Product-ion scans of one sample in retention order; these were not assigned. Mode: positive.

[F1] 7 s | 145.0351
m_z: [122.0191, 121.9659, 84.9598, 97.0075, 103.9556, 62.9294]
int: [100, 20, 17, 7, 5, 3]

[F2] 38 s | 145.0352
m_z: [122.0191, 121.9660, 84.9597, 72.0810, 97.0075, 87.0439, 104.0085, 62.9294]
int: [100, 20, 16, 8, 7, 3, 3, 3]

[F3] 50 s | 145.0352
m_z: [122.0191, 121.9660, 84.9597, 97.0077, 104.0085, 72.0810]
int: [100, 19, 17, 6, 4, 4]

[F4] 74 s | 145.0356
m_z: [122.0191, 121.9659, 84.9598, 97.0074, 62.9294, 61.0110, 102.9701, 103.9556, 117.0698, 104.0083]
int: [100, 20, 15, 7, 4, 4, 4, 4, 3, 3]

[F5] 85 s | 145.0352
m_z: [122.0191, 121.9662, 84.9597, 97.0076, 62.9294, 104.0087]
int: [100, 19, 16, 7, 4, 4]

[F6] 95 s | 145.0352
m_z: [122.0191, 121.9660, 84.9596, 97.0074, 62.9296, 103.9557, 104.0088, 102.9704]
int: [100, 18, 15, 7, 4, 3, 3, 3]

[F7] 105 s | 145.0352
m_z: [122.0191, 121.9660, 84.9597, 97.0076, 62.9294, 104.0086, 103.9558]
int: [100, 18, 17, 8, 5, 3, 3]

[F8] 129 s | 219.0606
m_z: [219.0605, 133.0233, 149.0187, 62.9820, 139.9544, 93.9195, 127.9099]
int: [100, 16, 13, 11, 2, 2, 2]

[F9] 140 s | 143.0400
m_z: [120.0235, 84.9597, 97.0075, 102.0128, 102.9703, 86.0965, 78.9974, 60.9868, 72.9373]
int: [100, 50, 24, 9, 6, 6, 6, 4, 3]

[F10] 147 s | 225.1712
m_z: [155.0926, 180.1383, 225.1708, 91.0547, 163.1116]
int: [100, 11, 5, 4, 3]

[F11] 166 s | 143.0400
m_z: [120.0235, 84.9597, 97.0075, 102.0130, 102.9700, 78.9970, 86.0965, 60.9869, 60.9580]
int: [100, 41, 22, 11, 7, 7, 4, 4, 2]

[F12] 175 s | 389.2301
m_z: [389.2299, 86.0963, 252.0112, 219.1929, 375.2105, 72.1041, 185.2344, 65.0479]
int: [100, 13, 7, 7, 6, 6, 6, 5]

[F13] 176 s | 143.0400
m_z: [120.0235, 84.9598, 97.0076, 102.0129, 78.9971, 102.9703, 86.0966, 60.9580, 60.9869]
int: [100, 40, 25, 11, 8, 6, 3, 3, 3]

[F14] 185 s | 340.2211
m_z: [340.2197, 253.1908, 310.2109, 197.7953, 270.1853, 277.7405, 248.1839, 71.9616, 61.9768, 51.0718]
int: [100, 13, 9, 9, 8, 7, 6, 6, 6, 5]

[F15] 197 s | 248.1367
m_z: [248.1369, 178.0585, 192.9106, 84.9598, 120.0809, 224.9268, 199.7861]
int: [100, 23, 11, 10, 7, 6, 5]

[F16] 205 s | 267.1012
m_z: [267.0994, 249.0916, 225.0907, 221.0953, 107.0489, 131.0491, 157.9621, 173.0594, 62.0222, 146.8441]
int: [100, 59, 43, 38, 8, 6, 6, 6, 5, 5]

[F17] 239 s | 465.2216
m_z: [465.2218, 80.9480, 64.9776, 366.6620, 156.8949, 62.9821, 166.0844, 63.9948, 62.0192]
int: [100, 29, 28, 8, 7, 7, 6, 6, 5]

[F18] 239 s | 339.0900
m_z: [90.9765, 271.1025, 87.9770, 311.0952, 293.0845, 62.9821, 272.1051]
int: [100, 55, 10, 9, 7, 3, 2]

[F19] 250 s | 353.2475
m_z: [353.2442, 335.2360, 157.1014, 211.1479, 95.0854, 307.2422, 159.1170, 197.1331, 145.1007, 105.0698, 213.1638, 131.0853, 271.1690, 223.1459]
int: [100, 25, 24, 21, 21, 20, 11, 11, 9, 9, 9, 8, 8, 8]

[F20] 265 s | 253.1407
m_z: [253.1403, 94.0794]
int: [100, 5]

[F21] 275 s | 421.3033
m_z: [421.3027, 315.1673, 214.7804, 314.7534, 75.9050, 75.9962]
int: [100, 20, 3, 2, 2, 2]

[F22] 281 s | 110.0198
m_z: [87.0040, 77.9988, 96.0092, 67.0545, 81.0699, 72.9373, 90.9475]
int: [100, 12, 10, 9, 3, 3, 2]

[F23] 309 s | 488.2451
m_z: [447.2187, 429.2092, 411.1952, 448.2246, 412.2018, 409.1837, 221.7715, 58.0678, 71.9383]
int: [100, 73, 37, 12, 7, 7, 5, 4, 4]

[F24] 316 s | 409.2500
m_z: [409.2555, 363.1842, 345.1730, 163.1484, 99.9527, 153.0394]
int: [100, 91, 48, 8, 8, 7]

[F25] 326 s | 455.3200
m_z: [413.2641, 414.2699, 283.8259, 338.9016, 109.0177]
int: [100, 92, 8, 7, 6]

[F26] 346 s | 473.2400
m_z: [80.9479, 437.2625, 449.2580, 473.2386, 450.2613, 431.2459, 432.2505, 413.2360]
int: [100, 14, 13, 7, 6, 5, 3, 3]

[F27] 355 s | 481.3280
m_z: [481.3290, 104.1069, 184.0742, 60.0815, 273.1834]
int: [100, 11, 9, 7, 6]

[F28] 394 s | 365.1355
m_z: [365.1354, 123.0434, 347.2570, 269.2310, 263.0629]
int: [100, 56, 10, 6, 6]

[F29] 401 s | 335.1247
m_z: [335.1247, 52.9233]
int: [100, 3]

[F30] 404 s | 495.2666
m_z: [449.2349, 431.2229, 413.2142, 414.2141, 438.1834, 411.2018, 340.9677, 283.0164]
int: [100, 97, 36, 8, 7, 7, 7, 7]

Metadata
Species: Rattus
Instrument: Q Exactive
Preparation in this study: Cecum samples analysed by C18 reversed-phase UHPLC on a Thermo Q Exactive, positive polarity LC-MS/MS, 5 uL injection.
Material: cecum
Method: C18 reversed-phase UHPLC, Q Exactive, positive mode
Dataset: SEED - Rat Cecum
